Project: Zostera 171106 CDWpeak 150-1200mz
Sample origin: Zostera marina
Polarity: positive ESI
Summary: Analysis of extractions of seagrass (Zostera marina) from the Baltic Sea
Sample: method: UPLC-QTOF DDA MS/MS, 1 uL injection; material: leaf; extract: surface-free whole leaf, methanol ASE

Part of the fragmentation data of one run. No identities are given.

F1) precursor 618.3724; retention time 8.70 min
539.3710 25
538.3690 73
525.3704 7
396.2607 7
395.2544 14
366.2495 7
365.2565 14
365.2394 7
353.2433 26
352.2404 69
339.2338 10
329.2115 8
325.2171 11
311.2011 8
299.1997 8
288.2047 17
287.2007 100
247.1648 10
234.1629 19
233.1543 8
225.1505 13
222.1609 8
221.1617 16
221.1522 50
211.1442 8
209.1305 7
208.1471 9
207.1370 7
203.1425 13
181.1216 14
171.1174 14
165.0908 16
163.1119 8
161.0945 8
159.1147 8
157.1022 10

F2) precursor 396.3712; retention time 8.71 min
382.4130 54
382.3912 18
366.4176 40
366.4059 16
362.2668 20
361.3108 16
358.1587 18
357.1552 100
357.1391 48
355.2463 22
355.1941 17
355.1497 66
355.1324 19
340.2434 18
315.1621 24
311.3015 25
296.2866 35
281.2475 36
281.1701 22
172.1128 20

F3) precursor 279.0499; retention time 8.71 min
263.2378 18
262.2233 21
261.2316 39
261.2201 100
245.2250 11
243.2182 15
243.2061 21
237.1875 21
223.1687 63
209.1531 40
195.1393 32
195.1315 12
191.1433 25
187.1466 46
181.1203 18
179.1456 17
177.1645 13
173.1320 48
165.1597 12
165.1277 20
163.1461 14
163.1106 19
161.1313 36
159.1158 26
151.1478 33

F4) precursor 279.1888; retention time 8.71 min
263.2410 18
262.2261 17
261.2213 100
243.2113 32
240.9780 11
223.1690 46
209.1536 39
205.1606 12
201.1648 17
201.0468 11
195.1427 28
191.1399 17
187.1467 43
181.1199 20
179.1399 12
177.1638 11
177.1290 18
173.1327 51
165.1278 16
163.1473 17
163.1111 20
161.1278 11
159.1151 13
151.1480 27

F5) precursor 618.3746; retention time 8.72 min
539.3715 23
538.3651 48
525.3651 11
395.2645 14
366.2520 10
365.2498 12
353.2506 23
352.2401 88
339.2283 8
299.2031 11
288.2089 26
288.1982 9
287.2024 100
286.2006 11
271.1773 8
234.1605 17
233.1544 10
225.1582 11
225.1452 8
221.1559 59
211.1489 15
209.1333 15
208.1434 11
207.1401 10
207.1235 9
203.1402 12
201.1595 8
197.1288 8
190.1369 13
187.1501 9
181.1253 12
172.1249 9
165.0894 11
163.1104 9
158.1093 13
157.1006 13

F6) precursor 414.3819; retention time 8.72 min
398.4302 3
397.4253 25
396.4214 100
379.4142 2
378.4100 9
375.3065 3
374.3042 6
374.2842 2
367.4129 2
366.4168 4
366.4005 2
352.4021 1
335.1544 2
333.1500 1
297.2800 3
225.0439 1

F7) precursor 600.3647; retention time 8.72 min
365.2483 27
352.2371 30
303.2081 34
281.1905 23
273.1794 27
255.1877 25
255.1772 72
253.1552 24
237.1670 24
237.1487 22
235.1436 24
233.1496 41
227.1325 27
223.1490 26
221.1536 100
221.1450 26
213.1636 25
213.1257 25
211.1510 28
207.1128 28
203.1442 35
201.1239 27
199.1528 29
197.1371 31
197.1262 37
187.1523 41
185.1372 40
183.1145 30
173.1306 34
171.1186 24
169.1016 22
167.1037 28
165.0955 29
160.1247 24
159.1154 38
157.0999 41

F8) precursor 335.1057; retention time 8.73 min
331.1274 4
321.3217 5
303.3080 9
297.2422 5
281.1062 9
281.0890 23
279.0875 36
253.0742 4
239.0490 5
230.0979 4
229.0550 6
228.0339 7
227.0367 26
226.0525 5
226.0416 7
225.0418 100
223.0284 11
221.0863 4
211.0252 4
209.0158 6
199.0282 9
187.0079 16
185.0144 14
181.0306 4
179.0281 4
172.9918 13
170.9948 32
156.9799 16
151.1456 4
151.0070 11

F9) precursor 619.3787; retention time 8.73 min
539.3690 36
538.3845 25
538.3652 44
525.3562 10
396.2603 12
395.2715 10
395.2532 14
366.2646 11
365.2411 19
353.2452 31
352.2387 93
337.2177 20
329.2130 15
325.2144 12
309.3325 12
299.2047 10
288.2032 26
287.2000 100
247.1733 19
225.1551 15
222.1585 15
221.1540 82
219.1379 12
208.1480 13
203.1400 14
190.1336 25
185.1362 12
181.1207 17
180.1138 12
175.1101 15
172.1207 16
171.1152 15
165.0899 19
160.0885 17
159.1151 14
157.1008 16

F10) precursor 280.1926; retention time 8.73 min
263.2325 25
262.2231 20
261.2210 100
245.2263 18
244.2146 11
243.2115 19
240.9782 19
238.9747 22
237.1859 34
224.1719 16
223.1683 48
219.2126 10
210.1563 10
209.1525 41
205.1602 10
201.0472 19
195.1363 21
191.1434 13
187.1471 29
181.1232 11
179.1423 15
177.1290 18
175.1505 12
173.1399 17
173.1304 44
165.1262 17
163.1496 16
163.1090 13
161.1339 32
159.1167 31
151.1523 11
151.1456 10
151.1098 13

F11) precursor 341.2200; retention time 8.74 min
341.2235 2
302.0788 16
301.1442 4
301.0750 100
240.2319 6

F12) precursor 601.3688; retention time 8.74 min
347.2029 13
298.1937 18
263.1774 14
255.1750 14
237.1645 23
235.1654 12
235.1498 16
234.1655 20
223.1503 17
222.1409 12
221.1539 100
221.1389 19
221.1267 13
211.1501 19
209.1336 17
203.1426 44
201.1295 15
199.1448 24
197.1276 19
189.1276 12
187.1492 13
187.1378 14
185.1378 15
183.1176 21
177.1286 13
175.1478 17
174.1093 15
173.1283 16
171.1166 31
169.0954 13
167.1078 18
165.0906 43
159.1182 37
157.1039 32
157.0962 15
151.0741 13

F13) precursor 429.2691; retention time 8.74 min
429.2636 6
410.4503 2
410.4348 2
396.3001 2
396.2781 4
313.3055 3
312.2947 14
311.2950 100
310.2955 2
310.2801 3
309.2782 19

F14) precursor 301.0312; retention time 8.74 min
286.2141 49
283.2828 68
282.2745 100
273.1057 46
263.2289 70
258.9100 46
252.2691 65
231.1357 58
212.2393 60
190.0436 51

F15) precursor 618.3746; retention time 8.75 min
539.3771 19
539.3541 12
538.3674 73
525.3630 11
395.2743 8
395.2560 10
365.2476 18
353.2532 9
353.2369 11
352.2416 85
339.2327 8
337.2170 12
325.2172 9
312.2093 7
299.1983 16
288.2039 17
287.1999 100
286.1948 10
274.1940 10
273.1859 9
247.1694 13
235.1694 8
234.1606 21
233.1535 13
225.1514 25
221.1536 71
211.1506 7
208.1491 11
203.1465 14
190.1353 10
183.1161 8
181.1225 12
171.1155 7
165.0917 13
159.1153 11
157.1007 13

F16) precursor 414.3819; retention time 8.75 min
398.4217 1
397.4235 21
397.3522 1
396.4224 100
379.4179 2
378.4129 6
378.3958 3
375.3212 2
375.3037 8
374.3049 24
374.2901 6
374.1970 1
372.1653 1
367.4110 1
366.4109 7
352.3900 3
297.2812 2
297.2672 1

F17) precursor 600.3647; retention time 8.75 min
381.2622 20
365.2414 18
325.2140 17
301.2206 16
297.1957 16
261.1686 15
237.1727 16
234.1677 27
233.1475 28
227.1411 22
225.1534 16
222.1538 22
221.1530 100
221.1418 27
211.1497 22
211.1181 15
209.1376 22
207.1355 23
203.1466 34
201.1690 21
197.1302 43
195.1195 25
186.1375 17
185.1355 15
185.1274 23
183.1205 19
175.1446 25
173.1388 28
173.1280 17
171.1140 33
167.1036 37
165.0910 74
163.1136 15
159.1181 22
157.1060 27
157.0960 27

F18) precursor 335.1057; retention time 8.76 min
321.3254 14
321.3120 25
316.1611 7
301.2777 7
295.0292 12
287.1346 10
264.2414 18
263.2372 100
254.2502 7
246.2346 19
245.2274 26
245.2154 14
235.1795 7
215.8921 13
195.1016 14
191.1783 7
187.0062 10
185.0127 7
181.0821 10
177.1719 7
175.1453 23
172.9858 10
165.1650 16
163.1465 14
161.1353 13

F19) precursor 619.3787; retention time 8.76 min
539.3732 20
539.3523 11
538.3676 68
538.3379 11
526.3558 12
396.2684 11
395.2624 13
367.2633 16
365.2603 15
365.2417 22
354.2456 11
353.2515 25
353.2378 20
352.2393 90
340.2448 12
339.2364 13
325.2184 15
299.1975 14
288.2041 26
287.2002 100
247.1676 20
234.1698 15
233.1527 11
225.1521 11
221.1580 44
221.1460 29
209.1322 12
190.1387 21
187.1215 14
185.1376 12
183.1176 14
181.1223 15
167.1034 16
160.0894 27
159.1148 12
157.1083 17

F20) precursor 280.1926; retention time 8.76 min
265.2491 14
264.2418 17
263.2408 100
263.1874 10
245.2318 34
245.2197 12
242.2460 34
241.8824 24
241.1577 18
241.1090 10
241.0016 15
240.9785 19
238.9798 36
238.9715 16
235.0880 13
213.1252 39
202.0566 10
201.9974 13
201.0493 54
201.0376 17
191.1786 10
171.0794 9
161.1330 15

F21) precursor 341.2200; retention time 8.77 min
303.0809 2
302.0797 11
301.1394 3
301.0752 100
261.8729 2
240.2376 3
240.2245 3

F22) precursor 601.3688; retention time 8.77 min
380.2596 28
365.1877 27
301.2031 29
299.2046 29
286.1889 26
261.1591 26
255.1687 32
243.1779 26
237.1630 76
237.1229 26
235.1612 31
235.1467 34
234.1580 34
233.1552 40
223.1483 41
221.1551 72
221.1267 42
217.1627 28
215.1349 27
210.1356 34
209.1398 32
209.1289 62
204.1448 38
203.1138 26
197.1364 100
197.1277 31
196.1260 31
183.1163 33
174.1354 31
171.1179 53
171.1097 33
167.1048 98
159.1215 76
159.1130 41
159.0818 27
157.1019 75

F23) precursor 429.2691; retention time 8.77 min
429.2655 31
410.4317 5
396.2849 2
389.1739 1
374.3049 3
318.1457 1
317.1295 1
313.3008 1
312.2983 16
311.2939 100
310.2840 5
309.2785 17
169.1213 1

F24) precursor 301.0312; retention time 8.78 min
298.8827 21
282.2849 39
282.2538 21
282.1411 28
264.0982 19
263.2361 100
263.2250 29
247.1727 19
245.2263 26
240.2695 21
215.8957 18
199.1404 80

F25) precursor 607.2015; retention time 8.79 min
589.2532 7
580.2780 9
580.2565 18
579.2597 86
575.2559 6
551.2762 8
549.2518 19
548.2395 52
547.2648 16
547.2346 100
531.2495 12
519.2460 39
474.2148 7
451.2049 7
314.2711 7
310.3219 7
310.3050 7
305.1207 9
282.2926 11
282.2780 25
273.0928 6
261.2338 7

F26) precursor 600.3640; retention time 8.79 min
295.2121 27
273.1859 25
269.1910 37
263.1831 33
255.1748 100
251.1805 24
247.1528 28
235.1498 36
233.1576 30
225.1243 57
223.1480 30
221.1512 88
221.1322 51
215.1352 38
213.1635 25
213.1274 46
211.1467 30
210.1354 31
209.1312 42
203.1460 36
201.1354 24
197.1314 57
195.1167 43
187.1038 25
185.1337 80
183.1187 50
175.1136 43
173.1315 51
171.1171 96
169.1022 24
167.1040 33
163.1087 28
160.1211 34
159.1161 76
157.1012 92
157.0934 24

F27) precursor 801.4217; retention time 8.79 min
784.6088 25
783.5978 11
782.6061 10
729.3932 7
703.4093 9
700.4416 7
697.4979 7
554.2956 6
552.3466 7
552.3219 7
552.2814 23
551.2786 81
541.4082 7
540.5903 11
525.2710 8
523.2715 15
523.2520 8
520.3148 16
520.2958 19
519.3289 25
519.2974 100
492.2452 9
491.2701 68
490.8327 7
469.2683 8
458.3483 7
439.2204 9
373.0595 7
333.2141 12
333.2030 19
305.1831 20
305.1679 7
185.0828 7
184.0799 48
184.0703 89
181.0572 10

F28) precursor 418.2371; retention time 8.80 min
379.2205 44
377.2455 42
377.2296 40
341.2774 45
339.1196 32
337.1618 33
324.2136 34
237.1648 72
227.1458 42
221.1275 44
211.1529 71
209.1380 67
209.1252 32
208.1195 81
201.0543 33
199.1066 63
197.1367 70
195.1125 52
193.1005 50
189.1294 35
187.1471 44
185.1333 56
183.1151 53
173.1294 51
173.0981 32
171.1164 38
170.1104 52
170.1026 43
169.1032 85
159.1176 60
158.1044 46
157.1020 100
156.0562 40
151.1149 50

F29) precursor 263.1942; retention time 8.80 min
263.1934 35
246.2273 25
245.2379 46
245.2245 100
223.1451 24
222.1005 32
220.1306 24
208.0034 20
189.1621 26
184.2079 22
177.1595 27
171.1167 28
163.1490 25
150.1363 24

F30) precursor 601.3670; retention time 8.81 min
273.1866 33
263.1785 24
261.1674 23
256.1753 24
255.1767 81
249.1646 27
247.1564 27
237.1674 23
235.1530 32
235.1437 27
233.1514 38
233.1286 21
221.1619 21
221.1531 56
221.1297 32
213.1624 22
211.1486 49
209.1319 55
207.1313 21
207.1144 30
203.1465 23
197.1345 48
196.1257 24
195.1166 47
185.1311 45
183.1200 42
183.1087 20
175.1091 34
173.1355 24
172.1234 25
171.1157 69
167.1083 25
165.0896 26
161.0976 20
159.1150 100
157.0999 75

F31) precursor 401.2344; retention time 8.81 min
401.2393 6
382.4072 2
382.3938 3
311.2881 1
285.2701 2
284.2679 14
283.2628 100
281.2576 2
210.1379 2
199.1464 2

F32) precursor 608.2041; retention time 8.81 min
584.4771 20
579.2610 24
572.5188 17
570.2702 17
548.2330 18
547.2442 49
547.2249 27
520.2803 20
519.2164 15
450.4324 15
429.0678 19
367.2199 21
356.2393 17
329.3231 24
317.2339 24
311.2970 19
310.3143 64
283.2917 21
283.2608 19
282.2823 100
193.1312 26

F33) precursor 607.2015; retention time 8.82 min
580.2739 22
576.5479 24
573.3749 19
569.3535 15
547.2289 43
542.8892 19
524.4578 18
421.2193 16
408.4338 26
393.1530 22
381.1540 17
372.1712 18
366.3620 17
342.3626 24
329.3155 33
310.3129 100
299.1142 16
283.2837 20
282.2863 66
282.2745 60
275.1987 24
265.1421 24
254.2514 26

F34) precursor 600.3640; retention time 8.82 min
319.2127 23
299.2026 24
281.1942 31
263.1795 34
247.1659 25
237.1568 35
235.1513 21
233.1531 44
225.1475 20
224.1637 20
223.1464 24
221.1551 100
221.1422 34
221.1296 26
211.1487 19
210.1402 23
209.1319 47
207.1154 23
203.1437 42
199.1539 25
197.1329 69
195.1240 26
194.1051 18
191.1418 18
189.1311 24
185.1333 47
183.1193 18
181.0981 18
173.1298 32
171.1158 44
167.1066 22
165.0906 68
163.1110 28
159.1165 74
159.0806 37
157.1027 37

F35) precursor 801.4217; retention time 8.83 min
786.5361 3
784.6211 7
783.5676 2
782.5956 4
743.4393 3
657.1633 3
639.4072 3
618.2659 3
547.1379 4
524.2375 4
523.2791 9
523.2495 17
523.2213 5
520.3748 3
520.3361 4
520.2964 28
519.3400 8
519.2973 100
519.2584 4
496.4489 3
491.2647 4
443.2984 3
419.2434 3
336.2153 3
305.1772 7
305.1644 6
264.2666 3
249.1279 4
243.0810 5
217.1216 3
210.8605 3
207.0980 3
185.0777 3
184.0718 94
172.1145 3
165.1016 2

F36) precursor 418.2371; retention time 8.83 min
418.2374 32
392.2953 13
381.2230 13
380.2880 15
377.3065 17
377.2705 63
377.2155 13
376.2198 15
373.3011 18
359.2506 15
342.2687 22
341.2672 29
339.1827 17
339.1360 29
339.1203 13
321.2463 13
319.1862 100
318.1803 20
298.2870 16
281.7181 14
265.2090 14
240.1575 17
223.1727 18
223.1444 17
181.1568 13
172.9942 15
164.1469 23
157.0915 12

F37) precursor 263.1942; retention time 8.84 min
247.2290 16
246.2260 25
245.2292 100
239.1937 18
237.1864 25
226.1239 18
225.0348 15
223.1475 29
223.0494 24
222.1038 24
222.0382 23
221.9871 22
207.1109 25
206.0984 15
201.0283 20
189.1712 17
189.1580 19
184.0320 23
183.9611 32
181.1250 29
175.1365 33
172.9204 24
166.0797 17

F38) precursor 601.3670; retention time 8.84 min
287.2132 7
287.1987 12
263.1773 8
239.1825 13
239.1438 7
233.1560 14
233.1477 9
225.1508 6
224.1529 6
223.1534 7
222.1582 12
221.1540 100
213.1640 13
211.1477 16
209.1334 16
207.1410 8
203.1429 20
197.1354 11
195.1123 7
191.1470 9
185.1340 16
183.1142 7
181.1227 16
175.1509 7
173.1351 12
173.1269 7
171.1183 17
169.1011 10
167.1074 7
165.0953 18
165.0876 24
163.1076 7
160.0866 10
159.1154 20
157.1054 11
157.0959 14

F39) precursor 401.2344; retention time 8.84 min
383.4047 1
382.4102 3
361.2708 2
361.2356 1
314.2896 2
311.3024 2
311.2892 1
286.2802 1
285.2746 2
284.2692 13
283.2646 100
281.2421 2
248.9372 1
237.1940 1

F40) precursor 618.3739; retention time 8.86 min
539.3807 16
539.3572 7
538.3691 64
526.3694 8
525.3571 25
395.2683 8
395.2509 9
365.2610 6
365.2434 18
353.2458 26
352.2391 69
339.2295 11
329.2191 7
325.2184 17
313.2234 6
312.2103 6
288.2042 13
287.2012 100
249.1649 6
248.1745 8
247.1678 11
234.1624 13
225.1498 18
221.1525 62
209.1291 6
208.1482 8
207.1382 11
203.1437 15
190.1327 7
185.1389 6
183.1145 7
181.1232 11
171.1165 12
165.0899 15
160.0871 9
157.1002 10
